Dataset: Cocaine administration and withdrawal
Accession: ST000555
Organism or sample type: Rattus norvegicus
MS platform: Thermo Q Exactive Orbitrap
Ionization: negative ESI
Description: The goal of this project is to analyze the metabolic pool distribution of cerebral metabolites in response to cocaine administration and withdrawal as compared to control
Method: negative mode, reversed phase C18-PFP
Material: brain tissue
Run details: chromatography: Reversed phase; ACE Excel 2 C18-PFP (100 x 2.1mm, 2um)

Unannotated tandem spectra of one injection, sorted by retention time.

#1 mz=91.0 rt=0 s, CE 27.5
| m/z | rel. int. |
|---|---|
| 58.8 | 8 |
| 71.0 | 6 |
| 88.8 | 5 |
| 90.9 | 100 |

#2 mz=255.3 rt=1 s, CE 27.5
| m/z | rel. int. |
|---|---|
| 161.3 | 6 |
| 164.9 | 5 |
| 167.2 | 5 |
| 183.3 | 8 |
| 193.4 | 10 |
| 198.7 | 7 |
| 211.1 | 13 |
| 223.8 | 6 |
| 225.5 | 4 |
| 227.2 | 5 |
| 236.8 | 100 |
| 237.8 | 23 |
| 255.1 | 23 |

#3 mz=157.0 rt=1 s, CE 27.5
| m/z | rel. int. |
|---|---|
| 101.0 | 1 |
| 110.9 | 1 |
| 113.0 | 5 |
| 114.1 | 1 |
| 115.1 | 1 |
| 117.0 | 1 |
| 129.1 | 1 |
| 138.1 | 2 |
| 139.0 | 5 |
| 157.0 | 100 |

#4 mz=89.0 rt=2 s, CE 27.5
| m/z | rel. int. |
|---|---|
| 88.0 | 6 |
| 89.0 | 100 |

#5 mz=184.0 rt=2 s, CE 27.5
| m/z | rel. int. |
|---|---|
| 69.1 | 10 |
| 88.9 | 34 |
| 93.0 | 17 |
| 97.0 | 8 |
| 101.1 | 20 |
| 109.0 | 11 |
| 111.1 | 10 |
| 113.0 | 13 |
| 121.5 | 8 |
| 124.9 | 8 |
| 139.0 | 100 |
| 155.1 | 11 |
| 165.0 | 74 |
| 166.0 | 18 |

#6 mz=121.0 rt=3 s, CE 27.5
| m/z | rel. int. |
|---|---|
| 77.0 | 3 |
| 93.0 | 1 |
| 100.9 | 1 |
| 121.0 | 100 |

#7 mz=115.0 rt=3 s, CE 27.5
| m/z | rel. int. |
|---|---|
| 59.1 | 2 |
| 70.9 | 2 |
| 96.3 | 1 |
| 97.1 | 1 |
| 115.1 | 100 |

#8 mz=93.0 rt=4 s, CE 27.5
| m/z | rel. int. |
|---|---|
| 92.9 | 100 |

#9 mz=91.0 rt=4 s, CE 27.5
| m/z | rel. int. |
|---|---|
| 58.9 | 6 |
| 71.0 | 10 |
| 89.0 | 3 |
| 91.0 | 100 |

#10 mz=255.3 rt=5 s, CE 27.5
| m/z | rel. int. |
|---|---|
| 113.2 | 5 |
| 199.3 | 5 |
| 211.1 | 12 |
| 212.3 | 9 |
| 227.0 | 5 |
| 231.9 | 6 |
| 234.3 | 5 |
| 236.1 | 17 |
| 236.9 | 100 |
| 238.1 | 6 |
| 245.5 | 7 |
| 246.8 | 8 |
| 255.1 | 29 |

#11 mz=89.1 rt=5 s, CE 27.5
| m/z | rel. int. |
|---|---|
| 88.1 | 10 |
| 88.9 | 100 |

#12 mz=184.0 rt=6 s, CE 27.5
| m/z | rel. int. |
|---|---|
| 87.1 | 9 |
| 89.0 | 100 |
| 93.1 | 13 |
| 100.9 | 19 |
| 109.1 | 10 |
| 113.0 | 15 |
| 138.0 | 21 |
| 139.1 | 89 |
| 140.0 | 25 |
| 147.2 | 11 |
| 153.0 | 10 |
| 155.1 | 13 |
| 164.9 | 67 |
| 166.1 | 19 |

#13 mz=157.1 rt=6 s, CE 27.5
| m/z | rel. int. |
|---|---|
| 97.1 | 1 |
| 102.0 | 1 |
| 111.0 | 3 |
| 113.1 | 6 |
| 116.9 | 1 |
| 129.1 | 1 |
| 139.1 | 5 |
| 157.0 | 100 |

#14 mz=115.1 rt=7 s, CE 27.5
| m/z | rel. int. |
|---|---|
| 71.0 | 1 |
| 97.1 | 2 |
| 115.0 | 100 |

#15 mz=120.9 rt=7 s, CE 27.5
| m/z | rel. int. |
|---|---|
| 77.0 | 4 |
| 92.0 | 1 |
| 120.9 | 100 |

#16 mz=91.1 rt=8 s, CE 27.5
| m/z | rel. int. |
|---|---|
| 59.1 | 5 |
| 71.0 | 5 |
| 89.1 | 3 |
| 90.9 | 100 |

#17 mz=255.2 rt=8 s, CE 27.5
| m/z | rel. int. |
|---|---|
| 169.2 | 4 |
| 193.0 | 6 |
| 196.8 | 7 |
| 206.1 | 8 |
| 210.8 | 20 |
| 211.6 | 4 |
| 231.9 | 4 |
| 233.0 | 9 |
| 236.0 | 13 |
| 236.9 | 100 |
| 238.0 | 23 |
| 239.0 | 7 |
| 246.9 | 6 |
| 255.1 | 35 |

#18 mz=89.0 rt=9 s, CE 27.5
| m/z | rel. int. |
|---|---|
| 88.9 | 100 |

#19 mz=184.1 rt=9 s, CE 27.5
| m/z | rel. int. |
|---|---|
| 56.9 | 11 |
| 68.8 | 11 |
| 89.0 | 48 |
| 92.9 | 16 |
| 101.0 | 17 |
| 108.8 | 11 |
| 123.0 | 14 |
| 125.0 | 13 |
| 139.1 | 100 |
| 140.2 | 22 |
| 141.0 | 14 |
| 153.0 | 10 |
| 154.9 | 11 |
| 165.0 | 83 |

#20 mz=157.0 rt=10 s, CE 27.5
| m/z | rel. int. |
|---|---|
| 95.2 | 2 |
| 100.9 | 1 |
| 111.1 | 2 |
| 112.1 | 2 |
| 113.1 | 9 |
| 114.0 | 1 |
| 114.9 | 2 |
| 128.5 | 1 |
| 138.3 | 3 |
| 139.0 | 7 |
| 157.1 | 100 |

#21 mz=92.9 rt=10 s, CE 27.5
| m/z | rel. int. |
|---|---|
| 91.9 | 2 |
| 93.0 | 100 |

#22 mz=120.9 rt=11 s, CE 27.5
| m/z | rel. int. |
|---|---|
| 77.0 | 4 |
| 121.0 | 100 |

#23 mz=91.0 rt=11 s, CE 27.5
| m/z | rel. int. |
|---|---|
| 59.1 | 4 |
| 71.0 | 7 |
| 88.9 | 4 |
| 90.9 | 100 |

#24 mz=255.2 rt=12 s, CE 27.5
| m/z | rel. int. |
|---|---|
| 112.9 | 4 |
| 115.0 | 11 |
| 182.9 | 5 |
| 191.8 | 5 |
| 195.0 | 6 |
| 210.0 | 4 |
| 211.2 | 10 |
| 233.6 | 16 |
| 235.9 | 8 |
| 236.9 | 100 |
| 237.8 | 18 |
| 238.5 | 7 |
| 245.7 | 12 |
| 255.1 | 71 |

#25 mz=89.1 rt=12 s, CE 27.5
| m/z | rel. int. |
|---|---|
| 88.0 | 7 |
| 89.0 | 100 |

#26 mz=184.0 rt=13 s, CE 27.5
| m/z | rel. int. |
|---|---|
| 57.2 | 9 |
| 69.1 | 8 |
| 72.0 | 9 |
| 89.0 | 100 |
| 92.9 | 13 |
| 101.1 | 24 |
| 109.2 | 19 |
| 113.0 | 7 |
| 125.1 | 29 |
| 127.2 | 8 |
| 139.1 | 75 |
| 139.9 | 9 |
| 164.9 | 93 |
| 166.2 | 8 |

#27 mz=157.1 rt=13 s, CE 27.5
| m/z | rel. int. |
|---|---|
| 73.0 | 1 |
| 83.0 | 1 |
| 87.0 | 1 |
| 95.0 | 1 |
| 97.2 | 1 |
| 110.7 | 1 |
| 111.9 | 2 |
| 113.0 | 9 |
| 128.4 | 1 |
| 138.4 | 2 |
| 139.1 | 5 |
| 157.2 | 100 |

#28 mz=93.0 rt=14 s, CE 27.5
| m/z | rel. int. |
|---|---|
| 92.9 | 100 |

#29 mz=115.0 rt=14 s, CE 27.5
| m/z | rel. int. |
|---|---|
| 58.9 | 1 |
| 71.0 | 3 |
| 97.1 | 2 |
| 115.0 | 100 |

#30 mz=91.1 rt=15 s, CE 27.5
| m/z | rel. int. |
|---|---|
| 58.9 | 3 |
| 71.0 | 6 |
| 89.0 | 2 |
| 90.9 | 100 |

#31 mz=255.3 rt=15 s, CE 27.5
| m/z | rel. int. |
|---|---|
| 157.0 | 4 |
| 189.9 | 5 |
| 197.1 | 5 |
| 210.1 | 5 |
| 211.2 | 4 |
| 212.1 | 4 |
| 227.0 | 7 |
| 232.7 | 8 |
| 236.7 | 100 |
| 237.5 | 10 |
| 246.0 | 16 |
| 246.8 | 13 |
| 255.3 | 56 |

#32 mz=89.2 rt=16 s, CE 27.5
| m/z | rel. int. |
|---|---|
| 88.8 | 100 |

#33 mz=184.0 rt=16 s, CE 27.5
| m/z | rel. int. |
|---|---|
| 56.9 | 9 |
| 89.0 | 47 |
| 92.0 | 5 |
| 101.2 | 5 |
| 109.1 | 18 |
| 125.0 | 14 |
| 139.0 | 100 |
| 140.1 | 20 |
| 141.0 | 29 |
| 147.2 | 10 |
| 153.2 | 7 |
| 165.0 | 72 |
| 166.1 | 11 |
| 167.0 | 8 |

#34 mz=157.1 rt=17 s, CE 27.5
| m/z | rel. int. |
|---|---|
| 100.9 | 1 |
| 112.0 | 2 |
| 113.0 | 6 |
| 116.9 | 1 |
| 127.2 | 2 |
| 139.0 | 3 |
| 157.1 | 100 |

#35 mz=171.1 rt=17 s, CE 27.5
| m/z | rel. int. |
|---|---|
| 82.9 | 2 |
| 86.9 | 2 |
| 109.1 | 2 |
| 124.9 | 2 |
| 126.0 | 12 |
| 127.0 | 43 |
| 127.8 | 2 |
| 152.1 | 1 |
| 153.0 | 13 |
| 154.3 | 2 |
| 171.2 | 100 |

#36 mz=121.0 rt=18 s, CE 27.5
| m/z | rel. int. |
|---|---|
| 77.0 | 4 |
| 121.0 | 100 |

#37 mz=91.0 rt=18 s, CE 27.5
| m/z | rel. int. |
|---|---|
| 58.9 | 5 |
| 71.0 | 8 |
| 89.0 | 4 |
| 91.0 | 100 |

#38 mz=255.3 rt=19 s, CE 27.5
| m/z | rel. int. |
|---|---|
| 148.0 | 7 |
| 178.9 | 4 |
| 180.0 | 4 |
| 193.2 | 12 |
| 207.3 | 3 |
| 210.2 | 3 |
| 211.5 | 4 |
| 235.9 | 18 |
| 237.0 | 100 |
| 237.8 | 7 |
| 240.3 | 4 |
| 246.2 | 18 |
| 255.3 | 24 |

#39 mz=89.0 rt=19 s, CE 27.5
| m/z | rel. int. |
|---|---|
| 70.9 | 1 |
| 88.9 | 100 |

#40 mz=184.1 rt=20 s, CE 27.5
| m/z | rel. int. |
|---|---|
| 68.8 | 9 |
| 72.1 | 8 |
| 88.9 | 53 |
| 101.1 | 25 |
| 109.1 | 18 |
| 111.1 | 8 |
| 113.0 | 20 |
| 139.0 | 97 |
| 140.1 | 18 |
| 141.1 | 27 |
| 153.1 | 31 |
| 165.0 | 100 |
| 166.0 | 26 |
| 167.0 | 14 |

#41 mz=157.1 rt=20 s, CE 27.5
| m/z | rel. int. |
|---|---|
| 71.0 | 1 |
| 73.0 | 1 |
| 95.1 | 1 |
| 111.0 | 1 |
| 112.1 | 1 |
| 112.9 | 8 |
| 114.0 | 1 |
| 139.1 | 8 |
| 139.9 | 1 |
| 157.1 | 100 |

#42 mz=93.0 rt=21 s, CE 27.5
| m/z | rel. int. |
|---|---|
| 92.9 | 100 |

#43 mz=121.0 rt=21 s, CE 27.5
| m/z | rel. int. |
|---|---|
| 76.8 | 5 |
| 93.0 | 2 |
| 120.9 | 100 |

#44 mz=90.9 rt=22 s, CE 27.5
| m/z | rel. int. |
|---|---|
| 58.9 | 6 |
| 71.0 | 9 |
| 89.0 | 3 |
| 91.1 | 100 |

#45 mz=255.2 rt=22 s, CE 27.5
| m/z | rel. int. |
|---|---|
| 117.1 | 6 |
| 178.2 | 3 |
| 191.0 | 5 |
| 210.3 | 17 |
| 211.1 | 9 |
| 236.1 | 15 |
| 236.9 | 100 |
| 237.9 | 8 |
| 246.4 | 4 |
| 247.1 | 7 |
| 255.2 | 62 |

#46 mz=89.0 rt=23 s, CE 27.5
| m/z | rel. int. |
|---|---|
| 87.9 | 6 |
| 88.9 | 100 |

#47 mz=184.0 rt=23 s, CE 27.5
| m/z | rel. int. |
|---|---|
| 57.0 | 10 |
| 88.9 | 67 |
| 96.9 | 18 |
| 101.0 | 14 |
| 109.1 | 10 |
| 119.4 | 8 |
| 124.9 | 10 |
| 139.1 | 100 |
| 140.0 | 34 |
| 141.0 | 30 |
| 145.6 | 8 |
| 147.8 | 13 |
| 155.0 | 34 |
| 165.1 | 58 |

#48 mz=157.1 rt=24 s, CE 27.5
| m/z | rel. int. |
|---|---|
| 111.1 | 1 |
| 112.2 | 1 |
| 113.1 | 8 |
| 125.0 | 1 |
| 128.0 | 1 |
| 129.2 | 2 |
| 138.2 | 1 |
| 139.0 | 2 |
| 157.0 | 100 |

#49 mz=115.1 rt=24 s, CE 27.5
| m/z | rel. int. |
|---|---|
| 71.0 | 1 |
| 87.1 | 1 |
| 97.0 | 2 |
| 115.0 | 100 |

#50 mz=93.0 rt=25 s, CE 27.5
| m/z | rel. int. |
|---|---|
| 93.0 | 100 |

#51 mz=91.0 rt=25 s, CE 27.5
| m/z | rel. int. |
|---|---|
| 59.0 | 5 |
| 70.9 | 5 |
| 88.9 | 4 |
| 90.9 | 100 |

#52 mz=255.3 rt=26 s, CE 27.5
| m/z | rel. int. |
|---|---|
| 140.8 | 5 |
| 193.3 | 5 |
| 196.3 | 3 |
| 211.1 | 12 |
| 233.9 | 7 |
| 235.2 | 3 |
| 236.0 | 15 |
| 236.9 | 100 |
| 238.1 | 7 |
| 238.9 | 4 |
| 244.9 | 10 |
| 246.2 | 13 |
| 247.0 | 14 |
| 254.9 | 37 |

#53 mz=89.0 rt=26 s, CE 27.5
| m/z | rel. int. |
|---|---|
| 88.0 | 5 |
| 89.0 | 100 |

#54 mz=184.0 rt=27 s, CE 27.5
| m/z | rel. int. |
|---|---|
| 83.0 | 10 |
| 89.0 | 53 |
| 93.3 | 8 |
| 94.0 | 9 |
| 96.9 | 7 |
| 101.1 | 18 |
| 125.1 | 10 |
| 137.3 | 8 |
| 139.1 | 76 |
| 140.2 | 7 |
| 153.2 | 8 |
| 155.2 | 18 |
| 165.1 | 100 |
| 166.1 | 14 |

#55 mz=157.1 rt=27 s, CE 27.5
| m/z | rel. int. |
|---|---|
| 71.0 | 1 |
| 86.1 | 1 |
| 87.0 | 1 |
| 87.9 | 1 |
| 100.9 | 1 |
| 111.0 | 2 |
| 112.0 | 1 |
| 113.0 | 6 |
| 115.0 | 1 |
| 127.0 | 1 |
| 138.0 | 1 |
| 139.0 | 5 |
| 157.0 | 100 |

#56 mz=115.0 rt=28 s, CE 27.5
| m/z | rel. int. |
|---|---|
| 70.9 | 1 |
| 96.9 | 2 |
| 115.0 | 100 |

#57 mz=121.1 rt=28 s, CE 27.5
| m/z | rel. int. |
|---|---|
| 77.0 | 4 |
| 92.9 | 1 |
| 121.0 | 100 |

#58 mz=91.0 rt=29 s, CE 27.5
| m/z | rel. int. |
|---|---|
| 59.0 | 4 |
| 71.0 | 7 |
| 89.0 | 3 |
| 90.9 | 100 |

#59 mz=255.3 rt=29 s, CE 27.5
| m/z | rel. int. |
|---|---|
| 136.9 | 3 |
| 193.1 | 3 |
| 207.3 | 5 |
| 211.0 | 15 |
| 212.8 | 3 |
| 227.2 | 3 |
| 232.5 | 3 |
| 236.0 | 5 |
| 236.9 | 100 |
| 238.1 | 13 |
| 245.0 | 10 |
| 255.2 | 29 |

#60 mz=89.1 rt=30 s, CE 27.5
| m/z | rel. int. |
|---|---|
| 71.0 | 1 |
| 88.8 | 100 |

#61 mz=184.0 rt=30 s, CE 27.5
| m/z | rel. int. |
|---|---|
| 68.9 | 14 |
| 89.0 | 85 |
| 109.0 | 9 |
| 110.9 | 7 |
| 112.9 | 10 |
| 125.1 | 21 |
| 126.0 | 9 |
| 137.1 | 7 |
| 139.0 | 100 |
| 140.1 | 7 |
| 141.0 | 20 |
| 153.2 | 7 |
| 165.0 | 39 |
| 166.1 | 11 |

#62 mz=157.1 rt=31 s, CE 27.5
| m/z | rel. int. |
|---|---|
| 95.0 | 1 |
| 111.2 | 1 |
| 112.0 | 1 |
| 113.1 | 8 |
| 114.2 | 2 |
| 115.0 | 1 |
| 127.9 | 2 |
| 138.4 | 3 |
| 139.0 | 12 |
| 157.1 | 100 |

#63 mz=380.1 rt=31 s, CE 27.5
| m/z | rel. int. |
|---|---|
| 158.9 | 10 |
| 282.1 | 100 |
| 283.2 | 7 |
| 336.1 | 11 |
| 362.0 | 15 |

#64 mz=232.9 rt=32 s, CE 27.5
| m/z | rel. int. |
|---|---|
| 144.9 | 100 |
| 170.9 | 17 |
| 215.1 | 5 |

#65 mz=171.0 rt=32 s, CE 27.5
| m/z | rel. int. |
|---|---|
| 127.0 | 100 |
| 171.1 | 4 |

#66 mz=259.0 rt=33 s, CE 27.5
| m/z | rel. int. |
|---|---|
| 241.0 | 100 |

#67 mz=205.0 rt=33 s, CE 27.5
| m/z | rel. int. |
|---|---|
| 124.9 | 100 |
| 161.0 | 7 |
| 186.9 | 86 |

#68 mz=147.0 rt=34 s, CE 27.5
| m/z | rel. int. |
|---|---|
| 128.9 | 100 |
| 147.0 | 5 |

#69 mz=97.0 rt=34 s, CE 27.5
| m/z | rel. int. |
|---|---|
| 79.0 | 1 |
| 97.1 | 100 |

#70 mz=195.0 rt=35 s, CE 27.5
| m/z | rel. int. |
|---|---|
| 97.0 | 4 |
| 177.0 | 100 |

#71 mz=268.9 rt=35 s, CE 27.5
| m/z | rel. int. |
|---|---|
| 170.9 | 100 |
| 251.0 | 4 |

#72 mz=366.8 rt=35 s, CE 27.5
| m/z | rel. int. |
|---|---|
| 268.9 | 100 |

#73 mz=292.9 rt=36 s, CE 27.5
| m/z | rel. int. |
|---|---|
| 194.9 | 100 |

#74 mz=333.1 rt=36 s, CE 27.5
| m/z | rel. int. |
|---|---|
| 152.9 | 100 |
| 241.0 | 68 |
| 242.1 | 4 |

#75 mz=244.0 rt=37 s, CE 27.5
| m/z | rel. int. |
|---|---|
| 96.9 | 100 |
| 146.0 | 25 |
| 168.1 | 4 |
| 181.3 | 25 |
| 181.9 | 69 |
| 198.3 | 4 |
| 198.9 | 14 |
| 199.7 | 55 |

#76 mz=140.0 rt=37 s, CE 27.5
| m/z | rel. int. |
|---|---|
| 78.8 | 100 |
| 139.9 | 59 |

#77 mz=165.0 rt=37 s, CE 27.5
| m/z | rel. int. |
|---|---|
| 75.0 | 4 |
| 129.1 | 18 |
| 147.2 | 100 |
| 164.9 | 11 |

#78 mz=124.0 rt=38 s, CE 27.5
| m/z | rel. int. |
|---|---|
| 124.1 | 100 |

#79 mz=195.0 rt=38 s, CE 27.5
| m/z | rel. int. |
|---|---|
| 99.0 | 5 |
| 129.0 | 100 |
| 158.9 | 17 |
| 177.0 | 42 |

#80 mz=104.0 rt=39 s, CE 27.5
| m/z | rel. int. |
|---|---|
| 73.9 | 1 |
| 104.1 | 100 |

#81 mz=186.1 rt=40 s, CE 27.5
| m/z | rel. int. |
|---|---|
| 90.9 | 14 |
| 92.0 | 31 |
| 93.0 | 21 |
| 116.0 | 18 |
| 117.1 | 12 |
| 123.1 | 18 |
| 123.9 | 41 |
| 145.9 | 15 |
| 147.0 | 37 |
| 148.0 | 47 |
| 149.0 | 12 |
| 165.9 | 42 |
| 167.0 | 100 |
| 168.1 | 46 |

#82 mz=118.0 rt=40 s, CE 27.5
| m/z | rel. int. |
|---|---|
| 73.0 | 1 |
| 73.9 | 11 |
| 89.0 | 2 |
| 98.0 | 1 |
| 117.9 | 100 |

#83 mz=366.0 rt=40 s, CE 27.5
| m/z | rel. int. |
|---|---|
| 142.9 | 4 |
| 161.0 | 4 |
| 179.0 | 100 |
| 180.0 | 4 |
| 183.9 | 6 |
| 185.0 | 31 |
| 186.0 | 18 |
| 246.1 | 3 |
| 275.4 | 7 |
| 276.2 | 9 |
| 281.0 | 6 |
| 306.1 | 3 |
| 321.0 | 5 |
| 347.9 | 4 |

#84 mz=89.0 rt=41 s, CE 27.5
| m/z | rel. int. |
|---|---|
| 59.0 | 8 |
| 71.0 | 12 |
| 88.9 | 100 |

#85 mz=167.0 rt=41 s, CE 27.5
| m/z | rel. int. |
|---|---|
| 122.9 | 1 |
| 124.0 | 33 |
| 125.1 | 1 |
| 166.9 | 100 |

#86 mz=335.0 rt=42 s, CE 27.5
| m/z | rel. int. |
|---|---|
| 166.9 | 100 |

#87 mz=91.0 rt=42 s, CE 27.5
| m/z | rel. int. |
|---|---|
| 59.0 | 2 |
| 71.0 | 3 |
| 89.0 | 3 |
| 91.1 | 100 |

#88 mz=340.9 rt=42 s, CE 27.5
| m/z | rel. int. |
|---|---|
| 113.2 | 14 |
| 118.8 | 18 |
| 143.1 | 17 |
| 154.0 | 31 |
| 161.0 | 100 |
| 167.0 | 78 |
| 179.0 | 86 |
| 205.9 | 6 |
| 221.1 | 5 |
| 250.3 | 6 |
| 280.1 | 12 |
| 281.0 | 14 |
| 298.3 | 10 |
| 323.0 | 61 |

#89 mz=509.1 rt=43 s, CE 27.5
| m/z | rel. int. |
|---|---|
| 167.0 | 100 |

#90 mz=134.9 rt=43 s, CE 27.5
| m/z | rel. int. |
|---|---|
| 90.9 | 100 |
| 135.1 | 5 |

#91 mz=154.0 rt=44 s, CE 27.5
| m/z | rel. int. |
|---|---|
| 71.9 | 1 |
| 93.0 | 2 |
| 108.0 | 1 |
| 109.0 | 2 |
| 110.1 | 2 |
| 118.0 | 1 |
| 135.9 | 22 |
| 137.0 | 23 |
| 154.0 | 100 |
